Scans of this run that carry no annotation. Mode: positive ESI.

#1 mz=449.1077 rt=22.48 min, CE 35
msms = {287.0939: 1.000, 288.1307: 0.132, 431.0999: 0.034}

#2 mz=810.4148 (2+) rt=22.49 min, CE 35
msms = {665.8806: 0.109, 666.5358: 0.129, 680.0467: 0.878, 681.1284: 0.171, 722.6402: 0.217, 736.3383: 1.000, 737.1123: 0.983, 788.0709: 0.268, 793.3814: 0.135, 801.7773: 0.243, 1065.4181: 0.125, 1164.4519: 0.329, 1165.5327: 0.210, 1221.5090: 0.141}

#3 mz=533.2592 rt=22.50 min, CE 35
msms = {163.0625: 0.221, 173.2077: 0.049, 191.1355: 0.161, 209.1105: 0.899, 226.8713: 0.113, 271.0071: 0.086, 289.1439: 0.141, 306.8658: 0.887, 479.1727: 0.153, 487.0829: 0.086, 496.4108: 0.104, 497.2095: 0.718, 514.1010: 0.101, 514.9286: 1.000}

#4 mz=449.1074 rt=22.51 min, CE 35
msms = {287.1189: 1.000, 288.1346: 0.099}

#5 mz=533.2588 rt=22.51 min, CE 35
msms = {163.0057: 0.241, 173.1880: 0.053, 205.1292: 0.032, 209.0914: 0.979, 226.9287: 0.155, 271.0179: 0.097, 289.0934: 0.205, 307.1091: 1.000, 324.8105: 0.035, 370.9081: 0.040, 479.1376: 0.156, 497.0222: 0.776, 514.9326: 0.786}

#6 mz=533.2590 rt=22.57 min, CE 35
msms = {163.1161: 0.194, 191.2423: 0.184, 209.1532: 1.000, 227.1345: 0.088, 271.0683: 0.088, 289.0562: 0.192, 307.0829: 0.961, 472.9737: 0.030, 478.5395: 0.049, 479.2641: 0.118, 486.9986: 0.052, 497.0428: 0.828, 514.0534: 0.166, 514.9616: 0.790}

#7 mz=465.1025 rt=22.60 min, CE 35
msms = {303.1070: 1.000, 445.1079: 0.044}

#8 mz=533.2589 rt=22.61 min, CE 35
msms = {162.9551: 0.216, 191.0982: 0.183, 209.0524: 0.818, 226.8761: 0.104, 289.0237: 0.221, 306.3427: 0.159, 306.9733: 0.678, 431.1462: 0.137, 455.2098: 0.121, 479.3493: 0.100, 487.0336: 0.193, 497.0361: 0.763, 514.0957: 0.178, 515.0512: 1.000}

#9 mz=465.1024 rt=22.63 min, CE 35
msms = {303.1333: 1.000, 445.0824: 0.053}

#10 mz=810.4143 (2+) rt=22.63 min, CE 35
msms = {666.0900: 0.128, 680.0565: 0.491, 681.0689: 0.136, 722.6690: 0.117, 736.5952: 1.000, 737.5054: 0.160, 788.0827: 0.170, 793.6904: 0.075, 801.8625: 0.139, 1065.4476: 0.076, 1066.5055: 0.050, 1164.4709: 0.183, 1165.4609: 0.122, 1221.5330: 0.075}

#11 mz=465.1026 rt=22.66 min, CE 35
msms = {303.0985: 1.000, 445.1130: 0.064}

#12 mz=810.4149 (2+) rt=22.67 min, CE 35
msms = {666.1086: 0.195, 679.8344: 0.490, 680.5672: 0.571, 723.0378: 0.160, 736.3712: 0.986, 737.0775: 1.000, 737.9858: 0.090, 788.1335: 0.293, 801.8921: 0.235, 1065.4287: 0.134, 1066.5409: 0.089, 1164.5311: 0.295, 1165.5552: 0.176, 1221.5284: 0.117}

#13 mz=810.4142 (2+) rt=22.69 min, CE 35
msms = {666.1240: 0.221, 679.8387: 0.400, 680.5886: 0.549, 722.7466: 0.248, 736.3781: 1.000, 737.0589: 0.807, 788.1190: 0.249, 793.1515: 0.101, 801.7609: 0.184, 1065.4408: 0.120, 1164.4426: 0.289, 1165.5057: 0.191, 1166.5339: 0.092, 1221.5222: 0.131}

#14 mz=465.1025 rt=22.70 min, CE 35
msms = {303.1132: 1.000, 445.0681: 0.091}

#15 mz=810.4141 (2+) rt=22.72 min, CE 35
msms = {665.8963: 0.123, 666.4988: 0.110, 680.1014: 0.790, 681.1162: 0.127, 722.6151: 0.199, 736.3152: 1.000, 737.1177: 0.856, 788.0024: 0.251, 793.5532: 0.094, 801.8808: 0.198, 1065.4227: 0.115, 1164.4099: 0.303, 1165.4819: 0.189, 1221.4619: 0.126}

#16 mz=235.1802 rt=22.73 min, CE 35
msms = {86.0901: 1.000, 87.1022: 0.508, 151.0891: 0.093, 166.1069: 0.750}

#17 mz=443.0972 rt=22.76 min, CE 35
msms = {138.9961: 0.094, 151.0305: 0.198, 153.0640: 0.076, 273.0125: 1.000, 291.0529: 0.084, 305.0687: 0.035, 316.8443: 0.032, 425.1726: 0.041}

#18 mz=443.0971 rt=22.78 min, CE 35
msms = {139.0122: 0.098, 151.1118: 0.206, 153.0468: 0.124, 273.0217: 1.000, 291.1445: 0.079, 305.0260: 0.075, 316.9402: 0.034, 425.0692: 0.058}

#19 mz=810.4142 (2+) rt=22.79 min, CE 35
msms = {666.0312: 0.117, 679.7758: 0.250, 680.5554: 0.331, 722.6690: 0.140, 736.5817: 1.000, 737.5491: 0.169, 788.1035: 0.135, 793.5753: 0.090, 802.0026: 0.099, 1065.4784: 0.072, 1164.4419: 0.182, 1165.5020: 0.117, 1221.5457: 0.076, 1222.5643: 0.055}

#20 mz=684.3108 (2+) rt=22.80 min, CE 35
msms = {569.0230: 0.056, 618.2892: 1.000, 618.9841: 0.781, 639.5028: 0.371, 640.3758: 0.066, 657.4444: 0.080, 910.3331: 0.075, 911.2870: 0.041, 1023.3340: 0.041, 1235.4241: 0.043, 1236.4768: 0.046}

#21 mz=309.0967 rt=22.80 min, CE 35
msms = {147.0333: 1.000, 291.0588: 0.293}

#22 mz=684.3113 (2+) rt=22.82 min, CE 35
msms = {617.4307: 0.036, 618.4897: 1.000, 619.4316: 0.169, 639.4694: 0.224, 640.3511: 0.042, 657.6135: 0.059, 910.3127: 0.064, 911.3605: 0.038, 1235.4847: 0.038}

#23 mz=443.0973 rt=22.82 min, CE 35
msms = {139.0354: 0.132, 151.1025: 0.192, 153.0477: 0.302, 273.0312: 1.000, 274.9789: 0.032, 291.0887: 0.112, 304.9169: 0.197, 316.8989: 0.035, 424.9821: 0.123}

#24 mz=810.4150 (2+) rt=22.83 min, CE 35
msms = {666.0543: 0.243, 680.0567: 0.886, 681.0204: 0.217, 722.6026: 0.250, 736.3619: 1.000, 737.1141: 1.000, 788.0845: 0.256, 793.0933: 0.144, 802.0291: 0.194, 1065.4690: 0.148, 1066.4756: 0.090, 1164.5061: 0.319, 1165.5024: 0.208, 1221.5332: 0.156}

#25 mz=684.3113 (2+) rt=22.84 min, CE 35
msms = {568.9916: 0.044, 618.4351: 1.000, 639.2443: 0.157, 639.8912: 0.083, 657.2432: 0.037, 910.2132: 0.066, 1235.4305: 0.039}

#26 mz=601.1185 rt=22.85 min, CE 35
msms = {299.1068: 0.163, 329.1040: 0.260, 330.2260: 0.037, 365.1407: 0.086, 383.0721: 1.000, 384.0519: 0.184, 395.1165: 0.216, 396.1100: 0.040, 413.0657: 0.238, 414.1221: 0.041, 431.1423: 0.035, 582.9493: 0.479, 583.9804: 0.111}

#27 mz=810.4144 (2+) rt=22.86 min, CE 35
msms = {666.5608: 0.062, 680.0663: 0.466, 681.1040: 0.115, 722.3450: 0.072, 723.1309: 0.076, 736.5831: 1.000, 737.5687: 0.165, 787.9236: 0.128, 788.6886: 0.065, 793.1314: 0.065, 801.8616: 0.150, 1065.4601: 0.081, 1164.4418: 0.186, 1165.4768: 0.107}

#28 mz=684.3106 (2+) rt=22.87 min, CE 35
msms = {568.6718: 0.044, 617.7705: 0.439, 618.4246: 1.000, 638.7226: 0.077, 639.3946: 0.283, 656.5861: 0.034, 657.2701: 0.075, 909.7700: 0.038, 910.3953: 0.079, 1023.3281: 0.036, 1235.5547: 0.051}

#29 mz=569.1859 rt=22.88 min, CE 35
msms = {431.0820: 0.101, 448.9793: 0.099, 455.1483: 0.050, 461.0659: 0.052, 485.0568: 0.066, 497.1129: 0.066, 515.0953: 0.137, 533.0746: 1.000, 550.4290: 0.063, 551.0378: 0.794}

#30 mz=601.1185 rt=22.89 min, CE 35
msms = {299.1277: 0.167, 329.1373: 0.266, 330.2046: 0.034, 365.1153: 0.081, 383.0419: 1.000, 384.0743: 0.190, 395.1169: 0.203, 396.2123: 0.049, 413.0098: 0.240, 414.0643: 0.037, 431.0323: 0.033, 565.0096: 0.037, 583.0008: 0.541, 584.0422: 0.115}

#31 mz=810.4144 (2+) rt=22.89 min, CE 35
msms = {666.0922: 0.208, 679.7653: 0.458, 680.4232: 0.397, 681.0916: 0.165, 722.6104: 0.194, 736.3884: 1.000, 737.0368: 0.870, 788.0814: 0.214, 793.1517: 0.103, 801.7992: 0.239, 1065.4189: 0.142, 1164.4492: 0.297, 1165.5634: 0.175, 1221.5181: 0.163}

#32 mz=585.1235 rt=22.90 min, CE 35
msms = {271.1097: 0.085, 283.1046: 0.132, 295.1000: 0.326, 313.0992: 0.486, 337.2274: 0.164, 351.1746: 0.065, 355.1749: 0.039, 367.1739: 0.304, 379.2154: 0.192, 397.1387: 0.466, 415.1317: 1.000, 433.1135: 0.158, 465.0989: 0.867, 567.0797: 0.416}

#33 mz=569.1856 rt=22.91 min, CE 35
msms = {431.1562: 0.108, 449.0195: 0.114, 455.0821: 0.051, 461.0672: 0.051, 485.0077: 0.076, 497.2278: 0.074, 514.9893: 0.136, 533.0272: 1.000, 550.3997: 0.095, 551.0490: 0.903}

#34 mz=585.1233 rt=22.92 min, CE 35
msms = {283.0665: 0.163, 295.0844: 0.302, 313.0926: 0.506, 337.0980: 0.196, 367.1120: 0.342, 379.0836: 0.174, 397.1271: 0.435, 415.1519: 1.000, 416.1095: 0.195, 433.0807: 0.175, 465.1274: 0.898, 466.0775: 0.208, 567.0872: 0.391, 568.0786: 0.109}

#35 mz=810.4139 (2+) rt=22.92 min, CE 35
msms = {666.0628: 0.121, 679.8018: 0.284, 680.5045: 0.330, 722.3447: 0.094, 722.9868: 0.069, 736.5560: 1.000, 737.4169: 0.167, 787.8536: 0.102, 788.6015: 0.097, 801.9644: 0.121, 1065.4281: 0.087, 1164.4469: 0.187, 1165.4673: 0.124, 1221.4746: 0.077}

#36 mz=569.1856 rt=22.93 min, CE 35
msms = {432.1346: 0.106, 450.0483: 0.038, 456.2487: 0.036, 486.1638: 0.093, 498.1077: 0.060, 516.1354: 0.118, 534.0986: 1.000, 541.5438: 0.194, 551.9988: 0.844}

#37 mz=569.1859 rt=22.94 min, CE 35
msms = {431.0605: 0.109, 448.9758: 0.095, 455.1649: 0.046, 461.0578: 0.046, 485.1333: 0.075, 497.0557: 0.079, 515.0527: 0.127, 533.0838: 1.000, 550.9983: 0.957}

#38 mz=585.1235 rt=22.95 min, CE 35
msms = {283.0627: 0.171, 295.1255: 0.332, 313.0739: 0.573, 314.1202: 0.114, 337.1344: 0.181, 367.1227: 0.345, 379.1610: 0.187, 397.1626: 0.450, 415.1392: 1.000, 416.2338: 0.218, 433.1072: 0.186, 465.1071: 0.950, 466.2256: 0.196, 567.0499: 0.441}

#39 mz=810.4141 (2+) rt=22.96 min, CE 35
msms = {666.0632: 0.213, 680.0324: 0.763, 680.9004: 0.157, 722.5443: 0.188, 736.3430: 1.000, 737.2247: 0.946, 788.5479: 0.165, 793.2315: 0.102, 801.8692: 0.251, 1065.4327: 0.125, 1164.4431: 0.290, 1165.4529: 0.164, 1221.4565: 0.130, 1222.5203: 0.103}

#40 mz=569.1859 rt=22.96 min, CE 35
msms = {334.3437: 0.068, 408.4205: 0.070, 432.1095: 0.083, 450.1353: 0.075, 456.2612: 0.044, 462.2091: 0.033, 486.0320: 0.059, 498.1089: 0.082, 515.9893: 0.154, 534.0229: 1.000, 541.7045: 0.133, 551.4922: 0.162, 552.1351: 0.728}

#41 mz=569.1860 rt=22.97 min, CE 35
msms = {431.1326: 0.099, 449.1560: 0.084, 455.0670: 0.055, 461.1624: 0.051, 485.0214: 0.086, 497.1314: 0.073, 515.0786: 0.142, 533.0670: 1.000, 550.9702: 0.948}

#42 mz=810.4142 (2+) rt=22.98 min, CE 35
msms = {666.0717: 0.137, 679.8325: 0.259, 680.4838: 0.273, 722.6763: 0.138, 736.6185: 1.000, 737.5807: 0.172, 787.9241: 0.109, 788.5612: 0.093, 793.5271: 0.065, 802.0152: 0.107, 1065.4055: 0.059, 1164.4023: 0.177, 1165.4728: 0.129, 1221.5193: 0.065}

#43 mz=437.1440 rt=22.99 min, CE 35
msms = {275.1266: 0.037, 317.1035: 0.240, 341.0572: 0.149, 353.1837: 0.034, 371.0259: 0.049, 383.0344: 0.186, 401.1740: 0.087, 418.9896: 1.000}

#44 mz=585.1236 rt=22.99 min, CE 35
msms = {271.1109: 0.105, 283.1395: 0.169, 295.1683: 0.341, 313.1106: 0.517, 325.1046: 0.036, 337.1193: 0.172, 351.2233: 0.071, 367.1072: 0.320, 379.0941: 0.190, 397.1326: 0.506, 415.1422: 1.000, 433.0510: 0.183, 465.1334: 0.932, 567.1021: 0.438}

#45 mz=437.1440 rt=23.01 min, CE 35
msms = {275.1289: 0.050, 299.0682: 0.033, 317.1031: 0.293, 341.1061: 0.170, 353.1295: 0.046, 370.9443: 0.084, 383.0908: 0.225, 401.0071: 0.135, 418.4183: 0.157, 419.0578: 1.000}

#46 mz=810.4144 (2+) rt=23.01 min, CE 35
msms = {665.8390: 0.070, 666.6443: 0.073, 679.8897: 0.282, 680.5369: 0.284, 722.6583: 0.150, 736.6190: 1.000, 737.5694: 0.172, 788.2696: 0.177, 793.6668: 0.054, 801.7321: 0.148, 1065.4380: 0.084, 1164.4534: 0.199, 1165.5083: 0.111, 1221.4980: 0.066}

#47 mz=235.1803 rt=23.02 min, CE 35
msms = {86.0616: 1.000, 166.1054: 0.069}

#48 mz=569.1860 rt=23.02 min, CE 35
msms = {334.3448: 0.085, 408.4026: 0.039, 431.0773: 0.131, 449.0491: 0.101, 455.0969: 0.031, 460.9996: 0.058, 485.0028: 0.094, 497.1403: 0.110, 515.0327: 0.141, 533.0444: 1.000, 551.0312: 0.960}

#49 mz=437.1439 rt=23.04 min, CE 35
msms = {275.0681: 0.049, 317.2693: 0.238, 341.0901: 0.153, 353.1214: 0.037, 371.1471: 0.061, 383.0316: 0.189, 401.1516: 0.102, 419.0550: 1.000}

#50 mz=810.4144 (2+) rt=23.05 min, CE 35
msms = {666.1387: 0.130, 679.8728: 0.322, 680.6786: 0.283, 722.3696: 0.067, 722.9718: 0.073, 736.5955: 1.000, 737.5325: 0.142, 788.0760: 0.145, 793.0828: 0.074, 801.7691: 0.137, 1065.4581: 0.069, 1164.5096: 0.176, 1165.5574: 0.103, 1221.5083: 0.082}

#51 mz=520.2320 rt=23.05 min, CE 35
msms = {288.1794: 0.041, 373.1890: 1.000, 374.2557: 0.139, 391.0752: 0.135, 502.2967: 0.050}

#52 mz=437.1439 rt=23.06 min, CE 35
msms = {276.1926: 0.039, 317.2371: 0.058, 318.1494: 0.206, 342.1769: 0.158, 354.1913: 0.042, 372.0675: 0.053, 384.0923: 0.189, 402.0857: 0.125, 420.0544: 1.000}

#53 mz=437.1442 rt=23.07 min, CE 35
msms = {275.1829: 0.044, 317.0591: 0.232, 341.0990: 0.146, 353.1251: 0.038, 370.9169: 0.061, 383.0109: 0.198, 400.3198: 0.034, 401.1082: 0.091, 418.9616: 1.000}

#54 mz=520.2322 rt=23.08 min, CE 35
msms = {288.1849: 0.038, 373.1797: 1.000, 374.2008: 0.151, 391.0850: 0.142, 502.2621: 0.063}

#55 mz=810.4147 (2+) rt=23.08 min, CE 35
msms = {666.0300: 0.213, 680.0934: 0.872, 681.0861: 0.142, 723.1500: 0.130, 736.3260: 1.000, 737.1370: 0.919, 788.0964: 0.248, 793.1348: 0.092, 801.7894: 0.238, 1065.4651: 0.139, 1164.4935: 0.339, 1165.5077: 0.202, 1221.4744: 0.141, 1222.5583: 0.100}

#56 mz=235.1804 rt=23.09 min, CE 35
msms = {86.0526: 1.000, 87.0906: 0.536, 151.1123: 0.108, 166.0831: 0.824, 221.1798: 0.031}

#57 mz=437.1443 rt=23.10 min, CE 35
msms = {275.1336: 0.043, 299.1230: 0.038, 316.2397: 0.037, 317.1250: 0.240, 341.1388: 0.164, 353.2715: 0.035, 370.9228: 0.069, 382.3253: 0.060, 383.1514: 0.174, 399.9881: 0.097, 401.0976: 0.119, 418.0706: 0.324, 419.0928: 1.000}

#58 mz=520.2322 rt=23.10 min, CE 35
msms = {288.1409: 0.035, 373.2161: 1.000, 374.1623: 0.145, 391.0869: 0.156, 502.1940: 0.059}

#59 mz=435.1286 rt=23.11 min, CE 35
msms = {279.1219: 0.034, 297.1259: 0.101, 315.0959: 0.110, 321.1477: 0.036, 381.0327: 0.161, 399.0292: 0.396, 417.0108: 1.000}

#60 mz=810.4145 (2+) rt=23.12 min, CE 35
msms = {666.0696: 0.244, 679.8210: 0.576, 680.5363: 0.399, 722.3730: 0.127, 736.3943: 1.000, 737.0023: 0.743, 787.7786: 0.160, 788.5141: 0.163, 801.8043: 0.552, 802.4962: 0.142, 1065.3765: 0.127, 1164.5127: 0.340, 1165.4648: 0.188, 1221.4987: 0.157}

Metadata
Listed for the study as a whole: Jatropha curcas, blank sample
MS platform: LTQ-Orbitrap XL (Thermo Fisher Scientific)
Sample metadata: organism: Jatropha curcas; dev stage: stage 1 (female flower-buds); tissue: fruit; isolate: KDRI2022_SE15_JC0001
Title: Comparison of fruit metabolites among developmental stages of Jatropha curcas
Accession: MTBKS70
